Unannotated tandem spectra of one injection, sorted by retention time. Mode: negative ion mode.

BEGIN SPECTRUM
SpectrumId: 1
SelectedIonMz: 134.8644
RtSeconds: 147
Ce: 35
61.9869, 0.016;
87.7137, 0.013;
89.0230, 0.010;
134.8641, 1.000
END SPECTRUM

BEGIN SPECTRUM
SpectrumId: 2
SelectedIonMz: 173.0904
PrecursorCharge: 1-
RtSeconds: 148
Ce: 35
128.8768, 0.053;
156.0556, 0.063;
157.0589, 0.468;
158.0614, 0.017;
173.0904, 1.000
END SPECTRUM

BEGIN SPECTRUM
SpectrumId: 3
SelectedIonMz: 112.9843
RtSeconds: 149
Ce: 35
68.9944, 1.000;
112.9843, 0.063
END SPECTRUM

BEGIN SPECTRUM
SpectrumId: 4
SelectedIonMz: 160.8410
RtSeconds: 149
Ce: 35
54.9596, 0.020;
61.0556, 0.018;
68.0499, 0.019;
69.0443, 0.019;
81.0681, 0.025;
91.8745, 0.027;
91.8768, 0.028;
160.8411, 1.000
END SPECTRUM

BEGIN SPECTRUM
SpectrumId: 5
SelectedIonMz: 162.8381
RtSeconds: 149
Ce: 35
61.9869, 0.016;
62.0285, 0.012;
90.0030, 0.018;
118.9913, 0.312;
162.8381, 1.000
END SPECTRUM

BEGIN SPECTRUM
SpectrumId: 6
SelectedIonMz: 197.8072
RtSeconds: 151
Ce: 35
160.8410, 0.338;
162.8381, 1.000;
197.8072, 0.741
END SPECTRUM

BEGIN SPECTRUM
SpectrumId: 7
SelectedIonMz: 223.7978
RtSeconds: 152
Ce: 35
123.9009, 1.000;
125.8986, 0.816;
223.7977, 0.558
END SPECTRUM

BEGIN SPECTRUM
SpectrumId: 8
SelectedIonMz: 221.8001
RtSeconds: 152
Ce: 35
123.9008, 1.000;
221.7999, 0.293
END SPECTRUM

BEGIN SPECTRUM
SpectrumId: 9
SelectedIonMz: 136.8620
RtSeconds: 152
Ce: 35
91.0024, 0.009;
93.0333, 0.007;
94.0267, 0.006;
136.8616, 1.000
END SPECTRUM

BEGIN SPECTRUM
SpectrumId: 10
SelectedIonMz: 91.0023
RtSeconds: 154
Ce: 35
55.3758, 0.504;
60.4580, 0.515;
64.3928, 0.556;
64.9634, 0.478;
66.4000, 0.560;
70.6373, 0.605;
74.2906, 0.580;
78.1383, 0.491;
87.7151, 1.000;
87.7173, 0.788
END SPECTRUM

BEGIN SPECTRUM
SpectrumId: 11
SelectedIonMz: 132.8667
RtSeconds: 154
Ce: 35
91.8764, 0.007;
132.8666, 1.000
END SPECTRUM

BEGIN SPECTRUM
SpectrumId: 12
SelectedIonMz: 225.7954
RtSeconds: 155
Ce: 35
123.9008, 0.300;
125.8986, 0.933;
127.8960, 0.262;
225.7953, 1.000
END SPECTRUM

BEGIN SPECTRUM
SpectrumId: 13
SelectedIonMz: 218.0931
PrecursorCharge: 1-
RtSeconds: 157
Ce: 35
156.0557, 0.304;
172.0871, 1.000;
173.0904, 0.071
END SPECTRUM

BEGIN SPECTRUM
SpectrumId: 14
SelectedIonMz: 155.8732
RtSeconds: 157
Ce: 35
57.9743, 1.000;
82.9527, 0.133;
155.8731, 0.881
END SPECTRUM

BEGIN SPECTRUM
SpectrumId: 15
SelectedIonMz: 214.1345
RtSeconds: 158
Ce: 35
61.9870, 0.176;
91.8747, 0.031;
114.9349, 0.056;
122.8929, 0.836;
156.0557, 0.446;
157.0591, 0.046;
162.8384, 0.032;
168.8860, 0.103;
186.8968, 0.562;
214.1344, 1.000
END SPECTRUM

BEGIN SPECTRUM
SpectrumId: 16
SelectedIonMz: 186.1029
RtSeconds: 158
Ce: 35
61.9869, 0.034;
68.9943, 0.406;
112.9843, 1.000;
139.8715, 0.084;
156.0557, 0.198;
157.0592, 0.032;
186.1027, 0.692
END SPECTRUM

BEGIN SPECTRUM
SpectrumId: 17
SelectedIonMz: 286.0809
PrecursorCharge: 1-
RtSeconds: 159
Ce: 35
68.9944, 0.936;
112.9843, 1.000
END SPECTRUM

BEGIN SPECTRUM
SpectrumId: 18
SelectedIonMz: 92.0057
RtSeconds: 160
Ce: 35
52.0578, 0.359;
54.9959, 0.557;
56.6029, 0.374;
59.3754, 0.452;
64.1955, 0.511;
68.7885, 0.405;
75.3480, 0.448;
79.8075, 0.478;
87.7102, 0.515;
87.7144, 1.000
END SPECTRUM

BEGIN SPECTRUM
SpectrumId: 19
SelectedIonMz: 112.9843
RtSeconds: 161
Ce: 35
68.9943, 1.000;
112.9843, 0.067
END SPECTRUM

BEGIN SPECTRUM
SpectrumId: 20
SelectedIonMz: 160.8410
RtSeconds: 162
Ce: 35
60.9128, 0.006;
93.9373, 0.006;
114.0159, 0.008;
116.0609, 0.007;
116.8472, 0.006;
123.1053, 0.006;
130.9755, 0.006;
132.9800, 0.017;
158.8840, 0.008;
160.8410, 1.000
END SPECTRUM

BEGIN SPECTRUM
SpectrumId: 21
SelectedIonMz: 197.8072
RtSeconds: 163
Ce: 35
160.8410, 0.377;
162.8381, 1.000;
197.8071, 0.751
END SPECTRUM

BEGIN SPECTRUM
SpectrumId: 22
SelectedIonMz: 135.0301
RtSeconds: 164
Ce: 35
65.0131, 0.025;
89.0230, 0.020;
92.0241, 0.552;
93.0274, 0.021;
135.0300, 1.000
END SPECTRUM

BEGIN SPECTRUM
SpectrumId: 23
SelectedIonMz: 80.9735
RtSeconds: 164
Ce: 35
61.9743, 0.802;
75.9183, 0.783;
80.9734, 1.000
END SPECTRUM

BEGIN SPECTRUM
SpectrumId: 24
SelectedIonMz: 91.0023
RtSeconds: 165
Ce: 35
63.1316, 0.829;
63.3338, 0.852;
67.9643, 0.757;
70.5587, 0.761;
70.6079, 0.799;
70.7035, 0.870;
79.0683, 0.787;
82.5144, 0.987;
82.6037, 1.000;
85.5674, 0.810
END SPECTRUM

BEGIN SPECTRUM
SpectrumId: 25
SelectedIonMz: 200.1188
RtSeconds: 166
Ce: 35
156.0556, 0.056;
162.8381, 1.000;
164.8352, 0.916;
200.1185, 0.272
END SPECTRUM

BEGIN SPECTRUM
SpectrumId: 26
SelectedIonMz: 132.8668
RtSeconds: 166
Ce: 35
56.9592, 0.007;
87.0074, 0.013;
94.0100, 0.008;
122.8957, 0.007;
130.9586, 0.007;
132.8666, 1.000
END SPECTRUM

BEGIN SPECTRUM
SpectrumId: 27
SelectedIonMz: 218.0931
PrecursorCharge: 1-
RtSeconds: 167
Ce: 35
156.0557, 0.301;
172.0870, 1.000;
173.0904, 0.063
END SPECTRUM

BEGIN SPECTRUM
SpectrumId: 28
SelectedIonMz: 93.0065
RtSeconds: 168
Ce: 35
65.5077, 0.654;
70.5827, 0.606;
70.6944, 0.617;
71.1097, 0.702;
71.2234, 0.681;
72.7251, 0.599;
87.7121, 1.000;
87.7145, 0.987;
87.7176, 0.734;
89.4134, 0.674
END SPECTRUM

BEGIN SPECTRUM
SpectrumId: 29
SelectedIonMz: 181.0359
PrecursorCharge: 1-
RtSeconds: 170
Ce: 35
92.0241, 0.185;
135.0300, 1.000;
136.0334, 0.048
END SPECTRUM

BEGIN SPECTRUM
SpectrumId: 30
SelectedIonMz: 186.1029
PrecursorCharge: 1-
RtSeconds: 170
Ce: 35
61.9870, 0.026;
68.9943, 0.010;
80.9639, 0.020;
93.9694, 0.013;
112.9843, 0.011;
125.0960, 0.038;
156.0556, 0.270;
157.0590, 0.034;
158.8096, 0.011;
186.1028, 1.000
END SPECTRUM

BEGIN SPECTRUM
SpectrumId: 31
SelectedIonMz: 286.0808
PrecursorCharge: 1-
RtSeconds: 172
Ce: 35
68.9944, 0.715;
112.9843, 1.000
END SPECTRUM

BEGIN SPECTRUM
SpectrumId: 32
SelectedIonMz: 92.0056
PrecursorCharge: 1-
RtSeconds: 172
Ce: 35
55.0306, 1.000;
58.5490, 0.834;
62.1268, 0.795;
62.1318, 0.864;
67.3507, 0.910;
71.7074, 0.917;
80.4528, 0.906;
82.6128, 0.971
END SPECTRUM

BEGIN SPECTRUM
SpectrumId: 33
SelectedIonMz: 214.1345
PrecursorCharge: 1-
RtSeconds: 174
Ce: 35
62.0407, 0.015;
79.9071, 0.015;
88.9801, 0.016;
91.8762, 0.024;
131.0097, 0.015;
131.1324, 0.021;
156.0556, 0.263;
158.9270, 0.016;
158.9432, 0.018;
214.1344, 1.000
END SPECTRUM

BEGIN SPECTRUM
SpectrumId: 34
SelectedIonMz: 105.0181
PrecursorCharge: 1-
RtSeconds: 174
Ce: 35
59.0125, 1.000
END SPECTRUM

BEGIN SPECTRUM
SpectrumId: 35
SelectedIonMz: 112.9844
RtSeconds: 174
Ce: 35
68.9944, 1.000;
112.9844, 0.062
END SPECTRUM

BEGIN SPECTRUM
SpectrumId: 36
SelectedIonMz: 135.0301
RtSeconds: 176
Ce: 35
65.0131, 0.023;
89.0230, 0.041;
92.0241, 0.669;
93.0274, 0.031;
135.0300, 1.000
END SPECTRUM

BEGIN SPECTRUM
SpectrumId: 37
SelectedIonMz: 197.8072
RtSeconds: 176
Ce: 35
160.8411, 0.382;
162.8381, 1.000;
197.8072, 0.616
END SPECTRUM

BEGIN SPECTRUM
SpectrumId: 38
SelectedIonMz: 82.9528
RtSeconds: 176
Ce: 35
66.9578, 0.054;
82.9528, 1.000
END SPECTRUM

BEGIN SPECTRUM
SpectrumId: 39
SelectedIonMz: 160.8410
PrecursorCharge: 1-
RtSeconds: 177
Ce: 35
80.9636, 0.012;
94.0005, 0.007;
104.9848, 0.032;
114.0161, 0.032;
115.0195, 0.014;
115.0386, 0.008;
132.9800, 0.049;
136.9445, 0.007;
158.9460, 0.008;
160.8411, 1.000
END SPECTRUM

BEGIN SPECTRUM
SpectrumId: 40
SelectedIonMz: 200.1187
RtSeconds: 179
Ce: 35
156.0557, 0.113;
162.8381, 1.000;
164.8351, 0.912;
184.0872, 0.035;
200.1185, 0.628
END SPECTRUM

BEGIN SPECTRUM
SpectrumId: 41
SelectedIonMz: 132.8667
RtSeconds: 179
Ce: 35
87.0075, 0.027;
105.0445, 0.007;
132.8667, 1.000
END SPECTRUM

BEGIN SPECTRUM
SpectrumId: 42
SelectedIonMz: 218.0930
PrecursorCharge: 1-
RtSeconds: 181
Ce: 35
156.0557, 0.206;
172.0870, 1.000;
173.0904, 0.059
END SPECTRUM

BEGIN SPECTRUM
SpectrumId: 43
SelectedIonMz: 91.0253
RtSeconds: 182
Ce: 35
54.9310, 0.800;
62.0147, 1.000;
64.0124, 0.865
END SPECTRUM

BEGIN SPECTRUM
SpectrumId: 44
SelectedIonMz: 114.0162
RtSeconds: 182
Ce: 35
59.0124, 0.029;
63.0003, 0.013;
65.9928, 0.015;
68.9944, 0.366;
69.9977, 0.262;
71.0124, 0.064;
71.0487, 0.015;
103.0361, 0.013;
112.0178, 0.014;
114.0162, 1.000
END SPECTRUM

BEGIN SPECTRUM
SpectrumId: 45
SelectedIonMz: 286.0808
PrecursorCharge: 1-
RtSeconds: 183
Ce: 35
68.9944, 1.000;
112.9843, 0.894
END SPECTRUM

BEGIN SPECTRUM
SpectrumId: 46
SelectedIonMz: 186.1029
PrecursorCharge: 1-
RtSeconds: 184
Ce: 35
61.9870, 0.014;
68.9944, 0.204;
80.9638, 0.020;
112.9843, 0.318;
125.0960, 0.058;
139.8714, 0.021;
151.0250, 0.035;
156.0557, 0.338;
157.0591, 0.038;
186.1028, 1.000
END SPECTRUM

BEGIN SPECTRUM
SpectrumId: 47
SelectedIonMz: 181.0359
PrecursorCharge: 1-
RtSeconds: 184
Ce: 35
92.0241, 0.156;
135.0300, 1.000;
136.0334, 0.054
END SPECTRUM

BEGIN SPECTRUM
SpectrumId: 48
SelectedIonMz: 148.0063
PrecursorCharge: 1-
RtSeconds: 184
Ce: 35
57.9744, 0.045;
59.0124, 0.050;
79.9559, 0.032;
80.9638, 1.000;
103.0387, 0.031;
148.0063, 0.228
END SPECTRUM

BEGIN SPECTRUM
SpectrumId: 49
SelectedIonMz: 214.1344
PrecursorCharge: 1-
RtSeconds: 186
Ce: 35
61.9870, 0.032;
91.8762, 0.011;
114.9349, 0.016;
116.9332, 0.017;
122.8929, 0.135;
156.0557, 0.345;
157.0590, 0.029;
172.0870, 0.028;
186.8967, 0.123;
214.1343, 1.000
END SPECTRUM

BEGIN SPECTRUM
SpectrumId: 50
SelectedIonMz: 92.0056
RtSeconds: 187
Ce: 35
55.0571, 0.938;
62.0441, 0.698;
67.9955, 1.000;
69.9108, 0.894;
89.0153, 0.825
END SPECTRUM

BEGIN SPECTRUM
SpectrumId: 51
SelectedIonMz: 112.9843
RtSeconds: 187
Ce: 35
68.9943, 1.000;
112.9843, 0.061
END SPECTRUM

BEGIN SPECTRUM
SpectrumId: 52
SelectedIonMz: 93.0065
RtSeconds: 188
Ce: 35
53.0066, 0.981;
58.0643, 1.000
END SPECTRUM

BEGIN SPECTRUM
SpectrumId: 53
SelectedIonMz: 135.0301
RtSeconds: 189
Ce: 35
61.9870, 0.075;
65.0131, 0.021;
89.0231, 0.126;
92.0241, 0.610;
93.0274, 0.022;
135.0300, 1.000
END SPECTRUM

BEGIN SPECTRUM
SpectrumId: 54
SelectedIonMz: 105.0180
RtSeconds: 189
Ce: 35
59.0125, 1.000
END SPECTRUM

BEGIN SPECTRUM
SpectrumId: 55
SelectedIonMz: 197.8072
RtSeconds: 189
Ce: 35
160.8411, 0.357;
162.8381, 1.000;
197.8072, 0.719
END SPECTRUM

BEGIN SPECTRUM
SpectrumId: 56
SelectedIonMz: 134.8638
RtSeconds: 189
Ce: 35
61.9870, 0.051;
89.0231, 0.089;
92.0241, 0.331;
134.8641, 1.000
END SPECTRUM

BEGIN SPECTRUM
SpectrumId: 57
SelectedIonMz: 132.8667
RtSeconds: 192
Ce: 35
87.0074, 0.014;
132.8666, 1.000
END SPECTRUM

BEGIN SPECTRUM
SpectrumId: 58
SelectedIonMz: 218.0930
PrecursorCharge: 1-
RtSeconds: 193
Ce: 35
156.0557, 0.204;
172.0870, 1.000;
173.0904, 0.069
END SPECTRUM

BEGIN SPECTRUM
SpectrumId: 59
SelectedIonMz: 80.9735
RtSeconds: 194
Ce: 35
51.6143, 0.695;
57.2454, 0.697;
68.7428, 0.751;
70.7821, 0.822;
80.9736, 1.000
END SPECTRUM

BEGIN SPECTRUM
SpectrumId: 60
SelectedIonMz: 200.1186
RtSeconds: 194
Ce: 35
156.0557, 0.092;
162.8381, 1.000;
164.8351, 0.951;
184.0871, 0.041;
200.1185, 0.464
END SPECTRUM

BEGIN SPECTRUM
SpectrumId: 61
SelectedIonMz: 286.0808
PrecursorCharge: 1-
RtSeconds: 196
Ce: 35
68.9943, 0.679;
112.9843, 1.000
END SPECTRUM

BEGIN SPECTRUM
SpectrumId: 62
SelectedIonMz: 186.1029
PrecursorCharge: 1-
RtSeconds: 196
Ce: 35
68.9943, 0.023;
112.9843, 0.060;
125.0959, 0.054;
151.0250, 0.085;
156.0557, 0.316;
157.0589, 0.037;
186.1028, 1.000
END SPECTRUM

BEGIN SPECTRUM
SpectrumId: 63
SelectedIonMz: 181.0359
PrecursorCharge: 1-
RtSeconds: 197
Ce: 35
92.0240, 0.160;
92.9186, 0.038;
135.0300, 1.000;
135.0747, 0.060;
136.0332, 0.053;
136.9086, 0.033;
146.8675, 0.034
END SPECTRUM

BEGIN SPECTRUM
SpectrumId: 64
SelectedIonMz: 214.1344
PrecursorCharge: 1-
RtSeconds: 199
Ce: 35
61.9870, 0.108;
151.0250, 0.060;
156.0557, 0.380;
157.0589, 0.024;
172.0868, 0.017;
214.1344, 1.000
END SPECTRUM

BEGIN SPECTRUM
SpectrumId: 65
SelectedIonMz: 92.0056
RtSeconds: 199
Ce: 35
50.3318, 0.548;
54.6468, 0.654;
54.9612, 0.619;
60.4143, 0.679;
62.4287, 0.633;
76.0555, 0.679;
87.7149, 1.000
END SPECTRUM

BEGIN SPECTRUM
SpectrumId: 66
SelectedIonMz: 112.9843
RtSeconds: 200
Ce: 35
68.9943, 1.000;
112.9843, 0.063
END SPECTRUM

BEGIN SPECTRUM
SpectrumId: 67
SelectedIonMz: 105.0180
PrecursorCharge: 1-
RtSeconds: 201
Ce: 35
59.0125, 1.000
END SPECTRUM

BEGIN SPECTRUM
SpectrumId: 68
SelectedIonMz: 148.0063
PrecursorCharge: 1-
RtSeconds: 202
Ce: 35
59.0125, 0.067;
71.0124, 0.038;
75.0074, 0.030;
79.9559, 0.041;
80.9638, 1.000;
120.0653, 0.032;
120.9536, 0.073;
121.0282, 0.046;
148.0063, 0.169
END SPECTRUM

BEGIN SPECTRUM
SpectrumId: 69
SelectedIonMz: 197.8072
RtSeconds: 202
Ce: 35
160.8411, 0.370;
162.8381, 1.000;
197.8071, 0.739
END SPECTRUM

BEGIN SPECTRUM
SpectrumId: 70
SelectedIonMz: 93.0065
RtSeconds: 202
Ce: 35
53.0385, 0.225;
65.9971, 1.000;
70.0088, 0.263;
70.0988, 0.310
END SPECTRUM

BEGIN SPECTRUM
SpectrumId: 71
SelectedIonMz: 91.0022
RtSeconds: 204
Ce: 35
55.0643, 0.751;
57.6206, 0.800;
62.0582, 0.985;
66.0897, 0.740;
66.4398, 0.877;
66.7005, 0.793;
71.4633, 0.730;
87.7142, 0.904;
87.7490, 0.907;
88.1365, 1.000
END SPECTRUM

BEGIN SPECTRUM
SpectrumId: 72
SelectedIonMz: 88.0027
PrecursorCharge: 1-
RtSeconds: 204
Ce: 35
57.7394, 0.646;
59.7214, 0.657;
61.5205, 0.665;
74.0808, 0.811;
88.0025, 1.000
END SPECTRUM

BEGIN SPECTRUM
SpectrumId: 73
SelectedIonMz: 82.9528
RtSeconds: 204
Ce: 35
66.9578, 0.054;
82.9527, 1.000
END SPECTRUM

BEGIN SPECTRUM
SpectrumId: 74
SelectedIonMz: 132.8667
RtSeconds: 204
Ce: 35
87.0074, 0.044;
105.0444, 0.018;
132.8667, 1.000
END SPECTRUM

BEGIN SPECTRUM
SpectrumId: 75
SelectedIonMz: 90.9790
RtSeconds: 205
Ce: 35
59.9839, 1.000
END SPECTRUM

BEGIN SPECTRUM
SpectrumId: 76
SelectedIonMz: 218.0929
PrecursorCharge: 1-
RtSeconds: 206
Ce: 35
156.0557, 0.191;
172.0870, 1.000;
173.0904, 0.070
END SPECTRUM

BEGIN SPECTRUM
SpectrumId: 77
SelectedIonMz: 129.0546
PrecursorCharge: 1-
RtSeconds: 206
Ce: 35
61.9869, 0.042;
82.9528, 1.000;
83.0237, 0.038;
84.0076, 0.068;
84.9417, 0.305;
85.0281, 0.153;
88.0390, 0.049;
129.0545, 0.065
END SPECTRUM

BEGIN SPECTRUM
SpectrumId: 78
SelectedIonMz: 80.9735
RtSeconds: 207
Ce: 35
50.9629, 0.893;
80.9734, 1.000
END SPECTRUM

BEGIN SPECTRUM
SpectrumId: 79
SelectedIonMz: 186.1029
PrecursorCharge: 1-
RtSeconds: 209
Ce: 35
68.9944, 0.248;
80.9638, 0.013;
91.8745, 0.020;
112.9843, 0.390;
113.9878, 0.013;
125.0960, 0.057;
151.0250, 0.069;
156.0557, 0.361;
157.0589, 0.031;
186.1028, 1.000
END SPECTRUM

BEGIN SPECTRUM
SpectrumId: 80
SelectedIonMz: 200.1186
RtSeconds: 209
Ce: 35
156.0557, 0.079;
162.8381, 1.000;
164.8352, 0.896;
200.1186, 0.411
END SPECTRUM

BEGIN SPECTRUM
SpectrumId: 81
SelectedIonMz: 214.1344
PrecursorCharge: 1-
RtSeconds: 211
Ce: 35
61.9870, 0.035;
151.0250, 0.022;
156.0557, 0.328;
157.0592, 0.021;
172.0870, 0.024;
177.9022, 0.012;
214.1344, 1.000
END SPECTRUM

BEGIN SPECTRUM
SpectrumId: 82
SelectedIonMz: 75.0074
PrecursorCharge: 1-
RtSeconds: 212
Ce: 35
51.2654, 0.011;
53.3364, 0.011;
65.7246, 0.011;
70.4515, 0.014;
72.9918, 0.051;
75.0074, 1.000
END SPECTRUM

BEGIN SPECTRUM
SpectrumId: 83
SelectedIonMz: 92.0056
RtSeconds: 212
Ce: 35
53.2608, 0.415;
54.5998, 0.389;
54.9371, 0.423;
56.7424, 0.415;
67.1149, 0.415;
81.0566, 0.530;
87.7124, 1.000;
87.7148, 0.889;
87.7186, 0.589
END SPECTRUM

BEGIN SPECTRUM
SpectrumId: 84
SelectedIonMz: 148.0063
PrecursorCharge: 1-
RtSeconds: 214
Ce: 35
59.0125, 0.071;
79.9559, 0.040;
80.9638, 1.000;
120.9536, 0.091;
121.0282, 0.040;
148.0064, 0.197
END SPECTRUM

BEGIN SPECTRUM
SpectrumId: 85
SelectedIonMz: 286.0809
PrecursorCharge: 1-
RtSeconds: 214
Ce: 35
68.9944, 0.795;
112.9844, 1.000
END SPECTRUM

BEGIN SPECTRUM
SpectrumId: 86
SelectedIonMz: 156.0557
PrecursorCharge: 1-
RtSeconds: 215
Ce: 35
57.9743, 0.886;
82.9528, 1.000;
93.0132, 0.040;
111.0188, 0.091;
113.0197, 0.162;
113.0595, 0.056;
129.0443, 0.038;
156.0558, 0.952
END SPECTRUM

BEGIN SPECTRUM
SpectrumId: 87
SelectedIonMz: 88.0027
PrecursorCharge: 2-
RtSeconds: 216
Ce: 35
61.8990, 0.268;
88.0028, 0.377;
91.8745, 1.000;
91.8776, 0.484;
94.0183, 0.312;
105.0277, 0.271;
124.8676, 0.290;
128.8111, 0.288;
131.3591, 0.336;
175.8286, 0.295
END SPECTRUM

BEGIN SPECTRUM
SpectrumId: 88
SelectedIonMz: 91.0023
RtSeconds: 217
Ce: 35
50.9544, 0.831;
65.0263, 0.919;
78.9809, 0.844;
81.0145, 1.000
END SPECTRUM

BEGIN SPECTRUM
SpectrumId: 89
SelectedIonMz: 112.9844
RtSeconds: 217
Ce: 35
68.9944, 1.000;
112.9843, 0.065
END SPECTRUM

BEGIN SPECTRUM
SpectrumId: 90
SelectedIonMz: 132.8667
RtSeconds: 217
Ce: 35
87.0074, 0.006;
132.8666, 1.000
END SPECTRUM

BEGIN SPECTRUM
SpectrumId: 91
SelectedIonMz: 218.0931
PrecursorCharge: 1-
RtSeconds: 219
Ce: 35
156.0557, 0.229;
172.0870, 1.000;
173.0904, 0.060
END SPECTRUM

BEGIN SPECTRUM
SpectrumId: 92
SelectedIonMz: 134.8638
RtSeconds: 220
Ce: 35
61.9870, 0.008;
89.0231, 0.033;
92.0241, 0.049;
134.8641, 1.000
END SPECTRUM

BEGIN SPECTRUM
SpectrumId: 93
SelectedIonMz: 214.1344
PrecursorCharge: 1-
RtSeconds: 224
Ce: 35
61.9869, 0.036;
122.8929, 0.023;
151.0251, 0.017;
156.0557, 0.363;
157.0591, 0.024;
162.8381, 0.016;
172.0870, 0.028;
214.1344, 1.000
END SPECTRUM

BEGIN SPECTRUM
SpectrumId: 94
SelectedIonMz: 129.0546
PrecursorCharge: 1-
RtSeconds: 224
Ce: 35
61.9870, 0.032;
82.9528, 1.000;
83.0237, 0.042;
84.0077, 0.040;
84.9417, 0.221;
85.0281, 0.085;
86.0596, 0.034;
88.0390, 0.037;
129.0542, 0.062
END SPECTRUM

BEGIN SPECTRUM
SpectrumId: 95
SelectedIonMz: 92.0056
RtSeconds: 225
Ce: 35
52.5477, 0.502;
54.9705, 0.486;
54.9985, 0.622;
57.2474, 0.469;
62.1366, 0.459;
65.3189, 0.517;
67.7004, 0.537;
87.7147, 1.000
END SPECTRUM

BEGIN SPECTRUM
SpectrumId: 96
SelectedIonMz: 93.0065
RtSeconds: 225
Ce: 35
57.9719, 0.487;
61.9262, 0.582;
62.0568, 0.490;
62.0798, 0.557;
63.0683, 0.534;
65.9971, 1.000
END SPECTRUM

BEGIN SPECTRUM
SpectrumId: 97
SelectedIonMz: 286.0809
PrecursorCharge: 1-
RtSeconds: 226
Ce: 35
68.9944, 0.668;
112.9843, 1.000
END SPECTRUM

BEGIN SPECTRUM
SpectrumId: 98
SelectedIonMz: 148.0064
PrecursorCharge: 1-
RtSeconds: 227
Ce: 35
59.0124, 0.059;
79.9559, 0.038;
80.9638, 1.000;
120.9536, 0.045;
148.0063, 0.192
END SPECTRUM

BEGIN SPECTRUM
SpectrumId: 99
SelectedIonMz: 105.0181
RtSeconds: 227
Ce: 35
59.0125, 1.000
END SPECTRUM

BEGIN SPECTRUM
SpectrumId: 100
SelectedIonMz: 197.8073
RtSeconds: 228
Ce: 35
160.8411, 0.355;
162.8381, 1.000;
197.8072, 0.722
END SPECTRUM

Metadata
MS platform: Thermo Q Exactive Orbitrap
Sample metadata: run type: pooled QC; chromatography: HILIC; Thermo Accucore Amide HILIC (150 x 2.1mm, 2.6um); material: Eye tissue
Data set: Metabolomic analysis of Axon Regeneration in Xenopus laevis Retina
Repository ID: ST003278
